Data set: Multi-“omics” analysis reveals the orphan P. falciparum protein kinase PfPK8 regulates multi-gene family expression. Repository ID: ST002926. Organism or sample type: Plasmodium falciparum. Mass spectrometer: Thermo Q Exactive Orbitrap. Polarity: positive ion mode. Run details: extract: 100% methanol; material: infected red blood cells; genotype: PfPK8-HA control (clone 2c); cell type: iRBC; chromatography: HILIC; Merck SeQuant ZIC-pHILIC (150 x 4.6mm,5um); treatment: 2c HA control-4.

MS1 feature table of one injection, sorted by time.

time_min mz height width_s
26.21 530.828 6.0e5 14
26.21 466.845 4.3e5 11
26.21 789.821 3.7e5 12
26.21 853.794 3.6e5 16
26.21 592.799 3.4e5 16
26.21 760.793 3.0e5 14
26.21 319.903 2.8e5 17
26.21 581.837 2.7e5 13
26.21 381.904 2.2e5 15
26.21 780.799 2.0e5 12
26.21 655.832 1.6e5 14
26.21 391.891 1.6e5 15
26.21 717.331 1.5e5 13
26.21 957.784 1.4e5 18
26.21 720.774 1.3e5 13
26.21 875.776 1.1e5 9
26.22 508.847 1.1e6 14
26.22 674.838 9.6e5 12
26.22 579.865 9.1e5 12
26.22 738.812 8.1e5 14
26.22 643.838 6.8e5 13
26.22 968.777 6.6e5 15
26.22 906.777 4.7e5 14
26.22 1030.777 4.1e5 13
26.22 398.886 3.2e5 14
26.22 937.776 2.9e5 12
26.22 234.077 2.9e5 28
26.22 1021.758 2.2e5 11
26.22 707.810 2.1e5 10
26.22 665.819 2.1e5 12
26.22 1074.741 2.0e5 14
26.22 633.349 1.9e5 14
26.22 686.330 1.6e5 12
26.22 844.776 1.6e5 11
26.22 1158.726 1.6e5 6
26.22 447.348 1.5e5 7
26.22 833.784 1.4e5 12
26.22 644.340 1.4e5 10
26.22 1116.731 1.2e5 9
26.22 477.847 1.2e5 10
26.22 791.793 1.1e5 12
26.24 486.838 1.0e6 14
26.24 590.856 8.3e5 14
26.24 601.847 7.6e5 12
26.24 676.811 7.6e5 13
26.24 685.829 7.3e5 11
26.24 658.774 6.7e5 16
26.24 592.830 5.6e5 14
26.24 614.810 5.0e5 12
26.24 559.856 5.0e5 14
26.24 811.803 4.6e5 12
26.24 1052.759 4.5e5 14
26.24 495.883 4.5e5 14
26.24 926.785 4.2e5 14
26.24 636.792 4.0e5 12
26.24 528.854 3.7e5 12
26.24 698.793 3.5e5 14
26.24 831.813 3.3e5 13
26.24 539.847 3.2e5 12
26.24 497.856 3.0e5 10
26.24 873.803 2.8e5 14
26.24 168.931 2.8e5 14
26.24 393.863 2.8e5 14
26.24 435.855 2.4e5 13
26.24 801.313 2.0e5 14
26.24 749.802 1.9e5 7
26.24 885.294 1.7e5 8
26.24 1032.753 1.6e5 16
26.24 580.367 1.6e5 13
26.24 948.770 1.6e5 12
26.24 706.339 1.5e5 4
26.24 622.358 1.3e5 13
26.24 561.828 1.3e5 7
26.24 812.304 1.1e5 11
26.25 778.830 1.1e6 14
26.25 358.893 8.5e5 16
26.25 758.821 7.6e5 12
26.25 537.874 7.3e5 14
26.25 506.874 7.1e5 14
26.25 413.861 6.1e5 11
26.25 705.839 6.0e5 13
26.25 727.821 5.9e5 14
26.25 822.794 5.9e5 14
26.25 517.865 5.3e5 13
26.25 862.812 5.3e5 14
26.25 842.803 5.2e5 12
26.25 946.795 5.1e5 13
26.25 444.874 4.2e5 12
26.25 360.894 3.9e5 12
26.25 1136.741 3.9e5 13
26.25 433.883 3.4e5 15
26.25 455.865 3.1e5 8
26.25 422.892 2.9e5 11
26.25 612.835 2.9e5 13
26.25 623.829 2.7e5 10
26.25 1114.759 2.6e5 12
26.25 499.827 2.4e5 11
26.25 915.793 2.3e5 14
26.25 979.767 2.3e5 13
26.25 453.892 1.9e5 15
26.25 307.896 1.9e5 14
26.25 759.323 1.9e5 9
26.25 864.785 1.9e5 13
26.25 1220.721 1.8e5 15
26.25 602.349 1.7e5 7
26.25 519.837 1.5e5 9
26.25 549.367 1.4e5 12
26.25 329.891 1.4e5 13
26.25 538.376 1.3e5 7
26.25 1011.265 1.3e5 8
26.25 770.312 1.1e5 13
26.25 969.277 1.1e5 13
26.25 928.758 1.1e5 11
26.25 927.285 1.1e5 12
26.25 287.900 1.1e5 13
26.25 1189.719 1.1e5 16
26.25 603.818 1.1e5 8
26.27 208.938 5.6e5 16
26.27 747.830 4.5e5 13
26.27 1010.768 2.5e5 18
26.27 675.340 2.0e5 11
26.27 550.835 1.8e5 9
26.27 314.902 1.8e5 14
26.27 409.230 1.7e5 29
26.27 739.814 1.4e5 10
26.27 1105.741 1.3e5 16
26.27 541.820 1.2e5 12
26.29 128.941 4.8e5 20
26.29 168.961 3.4e5 7
26.29 276.915 1.4e5 17
26.30 320.904 1.6e5 17
26.30 1063.748 1.4e5 14
26.30 128.993 1.3e5 12
26.32 128.963 7.2e5 7
26.32 128.970 1.9e5 20
26.52 217.068 1.8e5 18
26.58 292.908 1.3e5 10
26.59 186.944 1.2e5 11
26.65 250.892 1.8e5 7
26.67 144.927 6.3e5 8
26.67 184.920 2.2e5 8
26.69 266.866 1.8e5 6
26.69 123.040 1.1e5 32
26.71 200.894 2.2e5 7
26.73 160.901 8.5e5 25
26.73 282.840 2.2e5 7
26.74 216.868 2.8e5 24
26.74 260.858 1.6e5 19
26.74 162.900 1.2e5 25
26.78 298.813 2.7e5 21
26.78 360.814 1.5e5 21
26.80 622.727 1.6e5 12
26.82 221.042 2.1e5 59
26.93 250.051 6.5e5 26
26.93 340.830 2.5e5 16
26.93 425.205 1.3e5 18
26.95 316.785 4.3e5 16
26.95 238.876 2.4e5 16
26.95 416.742 1.4e5 15
26.97 638.701 6.3e5 20
26.97 438.788 5.7e5 16
26.97 476.744 5.2e5 16
26.97 576.700 3.0e5 19
26.97 738.658 2.9e5 18
26.97 180.871 2.1e5 15
26.97 372.752 1.5e5 15
26.97 514.699 1.4e5 19
26.98 376.788 1.1e6 16
26.98 338.832 8.9e5 16
26.98 138.919 8.4e5 23
26.98 640.699 3.6e5 19
26.98 370.754 3.2e5 15
26.98 776.613 2.2e5 19
27.00 96.928 8.0e5 19
27.00 676.657 3.8e5 20
27.00 538.745 3.5e5 16
27.00 234.840 3.3e5 15
27.00 414.743 2.8e5 15
27.00 452.699 2.8e5 16
27.00 740.656 1.8e5 18
27.00 840.613 1.6e5 16
27.00 176.869 1.5e5 12
27.00 876.570 1.5e5 20
27.00 454.697 1.5e5 14
27.00 140.918 1.4e5 23
27.00 614.656 1.2e5 18
27.01 838.615 1.8e5 20
27.01 94.924 1.2e5 8
27.01 176.897 1.2e5 5
27.24 233.042 1.5e5 87
27.41 282.840 1.2e5 16
27.42 200.894 1.3e5 23
27.58 123.040 1.2e5 41
27.59 144.927 2.8e5 32
27.76 128.953 1.3e5 24
27.82 223.097 8.5e5 11
27.82 166.050 2.5e5 40
27.84 312.217 5.6e5 10
27.84 239.139 2.0e5 73
27.84 256.154 1.5e5 8
27.84 209.069 1.3e5 14
27.84 172.116 1.3e5 11
27.86 239.128 1.1e6 10
27.86 161.096 9.4e5 14
27.86 165.055 8.2e5 10
27.86 183.065 8.2e5 10
27.86 294.206 6.3e5 10
27.86 221.117 6.1e5 10
27.86 277.180 5.1e5 11
27.86 333.146 4.7e5 10
27.86 203.107 3.9e5 10
27.86 340.247 3.1e5 7
27.86 295.190 1.8e5 10
27.86 238.144 1.7e5 10
27.86 244.190 1.7e5 10
27.86 317.172 1.6e5 9
27.86 123.044 1.5e5 10
27.88 104.071 2.6e5 23
27.88 415.245 1.6e5 13
27.91 243.195 1.8e5 14
27.91 459.272 1.5e5 15
27.93 171.113 4.9e5 33
27.95 212.113 3.0e5 29
27.95 217.068 1.3e5 15
27.96 205.068 1.7e5 15
27.96 183.086 1.6e5 18
28.01 251.164 4.1e5 237
28.01 123.055 3.3e5 554
28.01 151.096 3.1e5 24
28.01 269.194 1.3e5 110
28.03 447.835 4.4e5 11
28.03 284.222 2.3e5 118
28.03 426.975 1.9e5 13
28.03 469.839 1.6e5 8
28.03 119.086 1.2e5 105
28.05 461.832 2.7e5 14
28.05 186.136 1.6e5 20
28.05 224.128 1.5e5 28
28.05 420.295 1.2e5 6
28.06 382.780 2.9e5 8
28.08 526.374 1.1e6 20
28.08 426.640 4.0e5 14
28.08 195.122 1.9e5 27
28.08 389.278 1.4e5 8
28.08 335.253 1.3e5 21
28.08 455.832 1.2e5 4
28.10 214.090 3.9e5 29
28.10 196.105 1.5e5 111
28.10 144.066 1.3e5 24
28.10 272.234 1.2e5 7
28.11 351.585 2.6e5 6
28.11 219.187 2.4e5 11
28.11 362.217 2.2e5 12
28.11 121.072 1.9e5 12
28.11 141.091 1.7e5 6
28.11 305.251 1.7e5 11
28.11 212.128 1.6e5 6
28.11 227.128 1.6e5 12
28.11 285.192 1.4e5 6
28.11 99.044 1.3e5 5
28.11 169.122 1.3e5 10
28.13 525.880 5.3e5 11
28.13 234.133 4.3e5 14
28.13 288.253 3.8e5 20
28.13 413.793 2.9e5 21
28.13 287.221 2.9e5 11
28.13 190.144 1.9e5 8
28.13 352.306 1.3e5 7
28.14 412.796 9.6e5 21
28.14 217.180 4.5e5 8
28.14 229.191 4.5e5 16
28.14 169.086 3.1e5 22
28.14 133.086 2.9e5 21
28.14 123.080 2.8e5 12
28.14 250.188 2.8e5 793
28.14 215.128 2.8e5 22
28.14 177.054 2.7e5 7
28.14 133.072 2.6e5 21
28.14 214.144 2.6e5 8
28.14 115.075 2.5e5 8
28.14 167.034 2.4e5 20
28.14 410.337 2.1e5 9
28.14 310.745 2.0e5 5
28.14 407.291 1.9e5 6
28.14 476.328 1.8e5 7
28.14 308.279 1.6e5 8
28.14 488.359 1.1e5 4
28.16 234.077 4.4e5 20
28.16 214.180 4.3e5 11
28.16 286.257 3.5e5 8
28.16 249.136 3.4e5 16
28.16 194.118 2.9e5 27
28.16 232.154 2.6e5 19
28.16 230.139 2.4e5 8
28.16 135.101 2.2e5 10
28.16 184.133 2.1e5 7
28.18 453.257 9.1e5 6
28.18 304.248 9.1e5 13
28.18 378.212 4.8e5 20
28.18 171.102 3.9e5 9
28.18 428.336 3.7e5 13
28.18 454.414 3.7e5 6
28.18 397.284 3.1e5 13
28.18 146.980 2.3e5 10
28.18 320.207 2.3e5 6
28.18 383.216 2.2e5 6
28.18 160.097 1.6e5 9
28.18 444.332 1.3e5 8
28.19 277.200 8.0e5 13
28.19 243.206 7.9e5 19
28.19 679.636 6.6e5 9
28.19 413.297 6.3e5 9
28.19 227.199 6.2e5 8
28.19 114.091 6.1e5 16
28.19 199.169 5.7e5 9
28.19 183.078 5.7e5 20
28.19 175.096 5.5e5 8
28.19 102.091 5.0e5 14
28.19 150.112 4.3e5 4
28.19 212.164 3.5e5 7
28.19 210.149 2.0e5 10
28.19 209.154 1.7e5 8
28.19 213.150 1.4e5 6
28.19 532.385 1.3e5 8
28.19 620.481 1.3e5 7
28.19 97.065 1.1e5 14
28.21 186.149 5.8e5 17
28.21 323.232 5.0e5 14
28.21 399.250 4.2e5 9
28.21 172.133 3.9e5 11
28.21 194.154 3.6e5 7
28.21 163.133 3.4e5 14
28.21 146.100 3.2e5 20
28.21 299.233 3.2e5 7
28.21 173.129 1.8e5 14
28.21 216.195 1.4e5 8
28.21 156.113 1.2e5 6
28.21 211.134 1.2e5 9
28.22 349.265 1.1e6 21
28.22 453.290 1.1e6 8
28.22 368.316 9.2e5 16
28.22 384.311 9.0e5 11
28.22 231.251 4.8e5 8
28.22 298.274 4.5e5 7
28.22 400.244 4.2e5 9
28.22 347.750 3.9e5 6
28.22 229.181 3.9e5 9
28.22 257.150 3.2e5 22
28.22 253.191 3.2e5 15
28.22 296.258 3.1e5 4
28.22 283.238 3.1e5 10
28.22 244.191 2.9e5 8
28.22 354.239 2.6e5 7
28.22 336.200 1.7e5 9
28.22 153.091 1.6e5 12
28.22 271.202 1.3e5 8
28.24 277.731 4.0e5 6
28.24 334.186 3.7e5 12
28.25 248.149 4.0e5 13
28.27 360.181 9.6e5 17
28.27 343.154 6.7e5 14
28.27 310.243 6.6e5 7
28.27 230.175 6.6e5 13
28.27 311.233 5.6e5 17
28.27 213.178 5.3e5 3
28.27 338.244 4.8e5 16
28.27 244.154 4.2e5 10
28.27 228.196 3.9e5 12
28.27 318.191 3.3e5 16
28.27 205.086 2.3e5 11
28.27 370.296 1.8e5 11
28.28 209.165 9.4e5 14
28.28 227.152 8.0e5 9
28.28 334.762 7.4e5 5
28.28 163.075 7.2e5 17
28.28 116.107 6.7e5 17
28.28 354.301 6.2e5 11
28.28 401.208 6.1e5 8
28.28 111.044 5.9e5 7
28.28 100.112 5.7e5 7
28.28 340.426 5.4e5 8
28.28 317.243 4.9e5 8
28.28 245.150 2.5e5 9
28.30 354.282 4.5e5 13
28.30 468.326 2.4e5 10
28.30 298.213 2.2e5 6
28.32 217.107 6.1e5 7
28.32 539.417 4.5e5 24
28.32 718.536 2.8e5 13
28.32 332.258 2.3e5 14
28.32 284.223 2.3e5 8
28.33 301.248 7.5e5 13
28.35 211.144 8.5e5 4
28.35 208.169 8.1e5 14
28.35 314.219 7.9e5 8
28.35 464.837 6.6e5 24
28.35 363.289 6.5e5 7
28.35 356.255 6.3e5 19
28.35 201.160 6.0e5 20
28.35 667.510 5.6e5 23
